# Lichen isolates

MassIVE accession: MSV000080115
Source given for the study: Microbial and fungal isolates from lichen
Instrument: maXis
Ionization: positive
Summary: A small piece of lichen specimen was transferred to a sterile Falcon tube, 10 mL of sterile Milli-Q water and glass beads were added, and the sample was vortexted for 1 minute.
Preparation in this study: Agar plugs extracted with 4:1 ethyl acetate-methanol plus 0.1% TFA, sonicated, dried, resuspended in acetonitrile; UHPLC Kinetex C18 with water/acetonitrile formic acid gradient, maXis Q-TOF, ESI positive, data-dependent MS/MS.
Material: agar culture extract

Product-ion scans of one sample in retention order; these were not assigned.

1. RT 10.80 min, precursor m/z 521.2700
# dominant (over 50%)
189.084, 355.182
# intermediate (15 to 50%)
356.182
# minor (up to 15%)
123.995, 126.955, 138.009, 139.969, 143.189, 169.000, 179.879, 190.088, 277.063, 319.041, 321.392, 357.183, 358.660, 363.181, 367.180, 370.001, 376.171, 387.054, 417.119, 423.107, 451.489, 458.316, 461.209, 468.918, 484.258, 497.127, 498.480, 514.936

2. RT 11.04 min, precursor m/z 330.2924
# dominant (over 50%)
157.107, 193.012, 209.191, 260.106, 270.275, 271.279, 288.094, 288.284, 293.010, 313.220
# intermediate (15 to 50%)
103.102, 159.969, 173.113, 178.116, 181.093, 202.951, 208.104, 213.119, 244.254, 249.831, 263.899, 275.079, 281.916, 299.157, 299.984, 310.279, 316.161, 323.183, 324.856

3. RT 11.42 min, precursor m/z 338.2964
# dominant (over 50%)
79.069, 98.965, 110.070, 135.083, 202.087, 212.051, 247.086, 257.129, 257.809, 261.862, 277.958, 318.381, 321.257, 323.175, 326.181

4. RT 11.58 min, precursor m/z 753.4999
# dominant (over 50%)
437.196
# intermediate (15 to 50%)
338.308, 438.188
# minor (up to 15%)
233.235, 302.212, 332.970, 338.334, 339.328, 428.965, 439.196, 586.639, 596.321, 608.981, 615.200, 650.192, 684.756, 703.930

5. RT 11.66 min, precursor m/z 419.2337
# dominant (over 50%)
419.238
# minor (up to 15%)
115.085, 149.021, 156.880, 164.875, 209.076, 263.107, 264.879, 267.838, 277.096, 279.181, 287.142, 311.939, 338.282, 338.316, 349.887, 361.021, 367.009, 371.833, 381.840, 391.858, 403.948, 408.698, 413.934, 416.217, 417.149

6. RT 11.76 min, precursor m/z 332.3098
# dominant (over 50%)
284.295
# intermediate (15 to 50%)
118.085, 122.949, 131.942, 141.942, 147.113, 260.231, 261.192, 270.238, 272.165, 277.222, 285.297, 291.873, 291.900, 295.889, 306.894, 308.892, 314.310, 315.376, 330.049, 330.194, 330.292

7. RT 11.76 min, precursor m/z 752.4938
# dominant (over 50%)
437.193
# intermediate (15 to 50%)
438.197
# minor (up to 15%)
103.941, 185.041, 207.078, 227.946, 301.209, 331.787, 344.779, 352.154, 362.956, 387.810, 411.237, 421.022, 428.978, 434.786, 436.851, 437.122, 437.522, 439.200, 439.246, 440.185, 539.667, 565.146, 655.793

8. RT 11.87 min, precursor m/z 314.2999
# dominant (over 50%)
296.290, 314.304
# intermediate (15 to 50%)
297.299
# minor (up to 15%)
100.077, 107.966, 167.915, 184.887, 185.887, 213.081, 213.107, 233.901, 237.222, 242.143, 249.225, 258.136, 270.309, 272.198, 273.895, 283.186, 286.114, 293.197, 295.995, 296.026, 298.084, 298.299

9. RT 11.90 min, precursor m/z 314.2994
# dominant (over 50%)
296.292
# intermediate (15 to 50%)
297.297
# minor (up to 15%)
90.985, 92.897, 93.901, 100.077, 123.038, 143.843, 151.147, 158.127, 185.998, 193.887, 209.862, 225.148, 231.039, 233.156, 235.163, 242.139, 242.168, 246.899, 253.779, 255.078, 266.114, 267.968, 272.231, 274.884, 281.246, 286.006, 291.883, 292.894, 293.320, 295.229, 297.137, 306.026, 312.108, 312.140

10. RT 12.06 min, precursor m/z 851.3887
# dominant (over 50%)
437.192
# intermediate (15 to 50%)
438.193
# minor (up to 15%)
145.046, 156.084, 210.252, 254.729, 300.926, 303.110, 303.289, 304.344, 340.403, 375.385, 437.121, 439.201, 576.952, 645.593, 710.888, 712.247, 718.081, 734.710, 740.716, 741.247, 765.745, 780.705, 791.997, 801.187, 808.012

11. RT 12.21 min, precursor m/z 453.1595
# dominant (over 50%)
311.255
# intermediate (15 to 50%)
312.260
# minor (up to 15%)
65.911, 136.115, 158.042, 162.933, 185.101, 186.800, 198.995, 221.122, 239.152, 256.007, 257.037, 266.251, 280.266, 282.162, 293.269, 301.013, 319.899, 332.829, 339.148, 347.913, 357.934, 360.125, 365.867, 387.012, 388.179, 405.842, 409.052, 410.023, 437.409, 442.276, 451.326

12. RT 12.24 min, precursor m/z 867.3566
# dominant (over 50%)
453.166
# intermediate (15 to 50%)
454.169, 455.169
# minor (up to 15%)
278.792, 311.259, 367.223, 452.272, 456.169

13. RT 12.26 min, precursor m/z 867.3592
# dominant (over 50%)
453.166
# intermediate (15 to 50%)
454.169, 455.168
# minor (up to 15%)
311.253, 312.257, 452.278, 453.277, 456.168

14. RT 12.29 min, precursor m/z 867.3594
# dominant (over 50%)
453.166
# intermediate (15 to 50%)
454.168
# minor (up to 15%)
437.201, 455.166, 456.163

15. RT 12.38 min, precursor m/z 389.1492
# dominant (over 50%)
91.123, 129.091, 130.094, 192.079, 220.945, 278.892, 304.056, 306.877, 310.286, 317.196, 347.219, 356.861, 359.898

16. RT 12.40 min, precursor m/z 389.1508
# dominant (over 50%)
389.156
# intermediate (15 to 50%)
129.091
# minor (up to 15%)
60.061, 107.927, 129.115, 130.096, 149.018, 173.910, 178.090, 182.954, 189.120, 195.195, 206.148, 212.770, 228.060, 253.124, 257.832, 267.812, 275.895, 281.040, 288.733, 304.264, 324.125, 324.304, 337.661, 348.916, 351.124, 355.068, 371.193, 372.175, 387.199, 387.266

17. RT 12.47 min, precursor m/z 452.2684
# dominant (over 50%)
311.257
# intermediate (15 to 50%)
312.259, 391.223, 434.259, 452.274
# minor (up to 15%)
138.009, 142.025, 160.166, 167.103, 173.920, 190.010, 207.209, 216.057, 237.216, 239.160, 271.318, 280.259, 281.266, 284.272, 311.208, 313.258, 327.156, 343.701, 384.084, 385.994, 392.224, 407.789, 409.990, 411.397, 412.998, 413.261, 435.270, 436.277, 437.237, 437.287, 450.305

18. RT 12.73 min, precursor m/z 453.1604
# dominant (over 50%)
453.167
# minor (up to 15%)
165.120, 213.011, 239.098, 246.217, 250.074, 250.997, 273.022, 299.963, 311.259, 350.211, 410.881, 432.112, 438.212, 451.126

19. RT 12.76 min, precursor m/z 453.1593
# dominant (over 50%)
453.165
# minor (up to 15%)
133.083, 231.103, 237.146, 239.025, 239.167, 241.920, 263.242, 281.303, 298.140, 300.723, 302.098, 309.099, 331.780, 371.151, 395.199, 414.955, 419.288, 430.105, 431.968, 432.332, 437.353, 446.181, 447.477, 451.194

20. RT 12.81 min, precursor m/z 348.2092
# dominant (over 50%)
138.829, 189.920, 204.004, 208.886, 244.157, 275.092, 293.753, 346.178

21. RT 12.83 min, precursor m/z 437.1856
# dominant (over 50%)
437.191
# minor (up to 15%)
136.829, 149.099, 168.005, 184.884, 191.005, 234.261, 235.163, 237.145, 241.224, 242.227, 268.057, 286.859, 303.123, 305.039, 308.301, 318.136, 328.147, 335.981, 337.219, 346.874, 357.341, 364.877, 370.183, 371.198, 381.308, 389.848, 392.430, 402.748, 405.995, 413.954, 416.115, 419.064, 421.363, 423.288, 435.371

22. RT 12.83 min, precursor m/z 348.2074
# dominant (over 50%)
44.909, 114.842, 138.967, 140.898, 143.054, 156.841, 190.903, 215.050, 243.955, 265.865, 305.039, 328.349, 330.201, 343.779, 346.189

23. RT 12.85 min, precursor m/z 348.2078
# dominant (over 50%)
116.954, 130.063, 207.175, 226.192, 241.054, 252.061, 264.947, 280.216, 282.029, 287.210, 289.180, 291.999, 296.068, 307.181, 310.118, 318.960
# intermediate (15 to 50%)
330.203

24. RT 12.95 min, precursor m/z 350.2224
# dominant (over 50%)
348.211
# minor (up to 15%)
126.931, 142.046, 155.098, 183.914, 184.950, 186.085, 238.850, 275.158, 279.158, 280.147, 282.984, 285.038, 292.796, 303.182, 304.990, 305.902, 311.160, 323.054, 331.208, 340.895, 348.166, 348.255

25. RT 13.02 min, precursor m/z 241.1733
# dominant (over 50%)
241.177
# minor (up to 15%)
135.003, 144.965, 151.104, 152.040, 157.984, 167.135, 175.035, 191.858, 202.963, 205.203, 212.924, 221.113, 239.115, 239.158

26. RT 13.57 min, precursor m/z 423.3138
# dominant (over 50%)
243.169, 264.228
# intermediate (15 to 50%)
114.088, 180.141, 265.234, 274.805, 281.258, 313.220, 362.781, 405.312, 406.309
# minor (up to 15%)
128.068, 139.052, 149.016, 161.134, 161.997, 186.131, 207.152, 225.159, 236.156, 244.171, 251.180, 282.263, 327.267, 341.064, 347.241, 365.048, 367.051, 376.673, 377.307, 396.902, 409.229, 421.296

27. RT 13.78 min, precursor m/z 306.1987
# dominant (over 50%)
306.202
# minor (up to 15%)
109.067, 112.039, 140.910, 145.092, 149.026, 161.074, 175.106, 184.887, 210.079, 211.231, 226.787, 236.101, 241.298, 254.821, 268.908, 275.125, 275.829, 286.929, 289.037, 295.177, 301.710

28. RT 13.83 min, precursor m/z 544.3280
# dominant (over 50%)
544.335
# intermediate (15 to 50%)
146.980, 339.289, 485.261
# minor (up to 15%)
97.103, 111.074, 123.112, 135.114, 147.981, 155.073, 175.127, 206.909, 226.057, 248.248, 265.262, 266.137, 300.084, 353.283, 380.391, 388.822, 418.147, 455.814, 473.434, 484.971, 486.250, 486.309, 487.255, 504.512, 508.117, 541.467, 542.352

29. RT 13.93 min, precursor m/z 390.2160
# dominant (over 50%)
147.079, 162.076, 184.052, 214.936, 219.887, 226.955, 254.198, 257.244, 297.971, 312.126, 338.221, 371.223, 388.238

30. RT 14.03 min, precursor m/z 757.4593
# dominant (over 50%)
757.467
# minor (up to 15%)
133.026, 147.158, 184.079, 200.954, 242.920, 278.227, 373.147, 394.328, 413.314, 414.286, 418.876, 444.258, 527.200, 553.042, 620.271, 621.913, 629.421, 710.139, 720.535, 724.843, 738.723, 744.045
